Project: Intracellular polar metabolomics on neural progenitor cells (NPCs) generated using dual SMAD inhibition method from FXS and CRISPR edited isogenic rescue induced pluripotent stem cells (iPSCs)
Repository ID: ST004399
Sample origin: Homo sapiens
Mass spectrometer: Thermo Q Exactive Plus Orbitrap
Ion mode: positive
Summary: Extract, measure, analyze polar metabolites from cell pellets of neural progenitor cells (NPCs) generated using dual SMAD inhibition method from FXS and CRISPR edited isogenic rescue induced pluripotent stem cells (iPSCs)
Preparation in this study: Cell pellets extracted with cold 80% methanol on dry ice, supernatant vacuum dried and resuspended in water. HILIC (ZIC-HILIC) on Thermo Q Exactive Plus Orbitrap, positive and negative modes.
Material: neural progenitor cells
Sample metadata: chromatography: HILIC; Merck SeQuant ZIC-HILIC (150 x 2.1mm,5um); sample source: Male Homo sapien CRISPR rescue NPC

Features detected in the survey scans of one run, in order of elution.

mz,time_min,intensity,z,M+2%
164.067,6.86,2.4e5,-,-
206.102,6.86,2.3e5,-,-
178.133,6.86,1.9e5,-,-
152.070,6.86,1.5e5,-,-
332.331,6.86,1.4e5,-,-
365.157,6.86,1.3e5,-,-
185.165,6.86,1.1e5,-,-
151.061,6.86,1.1e5,-,-
112.076,6.86,9.9e4,-,-
183.149,6.86,9.2e4,-,-
206.129,6.86,9.1e4,-,-
171.116,6.86,7.7e4,-,-
97.992,6.88,3.1e5,-,-
158.117,6.88,1.4e5,-,-
228.232,6.88,1.2e5,-,-
277.199,6.88,9.7e4,-,-
208.096,6.88,8.8e4,-,-
131.082,6.88,8.1e4,-,-
215.223,6.88,7.7e4,-,-
417.270,6.91,1.9e5,-,-
144.138,6.91,1.3e5,-,-
243.134,6.91,7.4e4,-,-
321.130,6.91,7.2e4,-,-
134.118,6.91,5.9e4,-,-
123.040,6.93,6.0e5,-,-
106.106,6.93,4.4e5,-,-
89.079,6.93,4.3e5,-,-
229.154,6.93,4.2e5,-,-
146.165,6.93,2.3e5,-,-
132.149,6.93,1.7e5,-,-
170.096,6.95,1.0e5,-,-
249.144,6.95,9.7e4,-,-
102.128,6.98,5.6e5,-,-
246.126,6.98,1.5e5,-,-
362.101,6.98,1.0e5,-,-
89.072,6.98,7.9e4,-,-
343.233,7.00,1.8e5,-,-
128.954,7.00,1.5e5,-,-
350.101,7.02,2.9e5,-,-
126.074,7.02,1.4e5,-,-
125.038,7.02,1.2e5,-,-
183.080,7.02,1.1e5,-,-
146.133,7.05,7.1e5,-,-
146.107,7.05,6.9e5,-,-
193.154,7.05,1.5e5,-,-
283.175,7.05,1.4e5,-,-
124.040,7.05,9.4e4,-,-
88.095,7.07,1.1e5,-,-
263.196,7.10,6.5e5,-,-
103.039,7.10,1.2e5,-,-
89.108,7.12,4.9e5,-,-
279.158,7.12,1.7e5,-,-
179.063,7.12,1.6e5,-,-
388.253,7.12,1.4e5,-,-
116.118,7.12,9.4e4,-,-
146.062,7.14,4.3e5,-,-
163.109,7.14,3.0e5,-,-
239.160,7.14,1.4e5,-,-
123.085,7.17,5.1e5,-,-
146.175,7.17,4.8e5,-,-
144.113,7.17,4.3e5,-,-
146.141,7.17,3.0e5,-,-
146.086,7.17,2.1e5,-,-
149.125,7.17,1.6e5,-,-
118.134,7.17,1.2e5,-,-
115.123,7.19,6.0e5,-,-
146.101,7.19,4.6e5,-,-
146.137,7.19,4.2e5,-,-
203.052,7.19,2.7e5,-,-
223.165,7.19,2.6e5,-,-
294.202,7.19,1.6e5,-,-
125.082,7.19,1.5e5,-,-
255.155,7.19,1.4e5,-,-
120.081,7.19,1.1e5,-,-
119.084,7.19,7.5e4,-,-
87.042,7.21,2.4e5,-,-
274.187,7.21,1.2e5,-,-
140.126,7.21,8.9e4,-,-
327.204,7.24,6.2e5,-,-
276.066,7.24,3.2e5,-,-
244.129,7.24,3.0e5,-,-
329.201,7.24,2.4e5,-,-
184.181,7.24,1.7e5,-,-
193.154,7.24,1.1e5,-,-
146.135,7.26,3.6e5,-,-
149.018,7.26,1.1e5,-,-
117.139,7.26,8.2e4,-,-
112.095,7.26,7.5e4,-,-
247.106,7.26,7.0e4,-,-
101.017,7.29,2.4e5,-,-
175.107,7.29,1.1e5,-,-
274.091,7.29,1.0e5,-,-
143.118,7.29,9.0e4,-,-
214.126,7.29,7.6e4,-,-
131.082,7.29,7.2e4,-,-
385.128,7.31,5.5e5,-,-
206.024,7.31,3.3e5,-,-
149.026,7.31,1.8e5,-,-
402.143,7.31,1.8e5,-,-
150.128,7.31,1.6e5,-,-
101.071,7.31,1.3e5,-,-
416.373,7.31,1.2e5,-,-
247.128,7.31,1.1e5,-,-
135.092,7.31,1.0e5,-,-
206.102,7.31,9.0e4,-,-
332.331,7.31,6.6e4,-,-
114.078,7.31,6.5e4,-,-
190.097,7.31,6.3e4,-,-
389.213,7.31,5.9e4,-,-
116.107,7.33,1.9e5,-,-
218.113,7.33,1.9e5,-,-
284.196,7.33,1.9e5,-,-
279.118,7.33,1.6e5,-,-
191.186,7.33,1.5e5,-,-
228.097,7.33,1.5e5,-,-
428.275,7.33,1.5e5,-,-
121.076,7.33,1.0e5,-,-
220.133,7.33,8.5e4,-,-
325.035,7.33,7.5e4,-,-
204.098,7.33,7.2e4,-,-
185.128,7.33,7.1e4,-,-
164.128,7.33,6.7e4,-,-
114.128,7.33,6.1e4,-,-
87.055,7.33,5.7e4,-,-
96.064,7.33,5.5e4,-,-
305.157,7.33,5.2e4,-,-
276.195,7.36,7.5e5,1,-
269.039,7.36,3.5e5,-,-
210.196,7.36,2.7e5,-,-
474.291,7.36,2.4e5,-,-
291.021,7.36,1.5e5,-,-
425.169,7.36,1.4e5,-,-
316.189,7.36,1.4e5,-,-
340.099,7.36,1.1e5,-,-
182.165,7.36,1.0e5,-,-
343.200,7.36,1.0e5,-,-
179.154,7.36,8.2e4,-,-
130.105,7.36,7.9e4,-,-
224.112,7.36,7.8e4,-,-
290.134,7.36,7.6e4,-,-
161.096,7.36,7.1e4,-,-
89.072,7.36,6.7e4,-,-
153.121,7.36,5.8e4,-,-
203.102,7.38,3.0e5,-,-
192.086,7.38,2.3e5,-,-
212.084,7.38,2.2e5,-,-
173.021,7.38,2.1e5,-,-
406.131,7.38,1.7e5,-,-
292.115,7.38,9.6e4,-,-
313.175,7.38,7.8e4,-,-
187.144,7.38,6.2e4,-,-
204.086,7.41,3.8e5,-,-
259.092,7.41,2.4e5,-,-
98.984,7.41,2.3e5,-,-
333.168,7.41,1.4e5,-,-
300.165,7.41,1.4e5,-,-
212.109,7.41,1.2e5,-,-
227.102,7.41,1.2e5,-,-
289.048,7.41,1.2e5,-,-
172.060,7.41,1.0e5,-,-
140.070,7.41,9.9e4,-,-
150.091,7.41,8.0e4,-,-
215.139,7.41,7.8e4,-,-
182.033,7.41,7.6e4,-,-
297.111,7.41,7.5e4,-,-
179.081,7.41,7.3e4,-,-
142.106,7.41,7.1e4,-,-
183.160,7.41,5.9e4,-,-
429.207,7.43,2.7e5,-,-
295.041,7.43,2.4e5,-,-
384.149,7.43,2.3e5,-,-
212.103,7.43,2.3e5,-,-
189.087,7.43,1.4e5,-,-
188.091,7.43,1.2e5,-,-
222.116,7.43,1.1e5,-,-
330.129,7.43,1.0e5,-,-
80.948,7.43,9.8e4,-,-
119.060,7.43,9.6e4,-,-
155.154,7.43,8.8e4,-,-
332.075,7.43,8.7e4,-,-
148.087,7.43,7.3e4,-,-
383.217,7.43,6.9e4,-,-
140.011,7.43,6.1e4,-,-
136.067,7.43,5.9e4,-,-
91.095,7.43,5.5e4,-,-
126.103,7.45,5.9e5,-,-
158.154,7.45,2.9e5,-,-
254.069,7.45,1.8e5,-,-
366.139,7.45,1.6e5,-,-
144.102,7.45,1.6e5,-,-
149.128,7.45,1.5e5,-,-
186.076,7.45,1.5e5,-,-
245.113,7.45,1.2e5,-,-
260.124,7.45,1.1e5,-,-
117.066,7.45,8.7e4,-,-
309.041,7.45,8.7e4,-,-
138.055,7.48,2.9e5,-,-
161.165,7.48,1.7e5,-,-
262.128,7.50,4.0e5,-,-
230.186,7.50,2.4e5,-,-
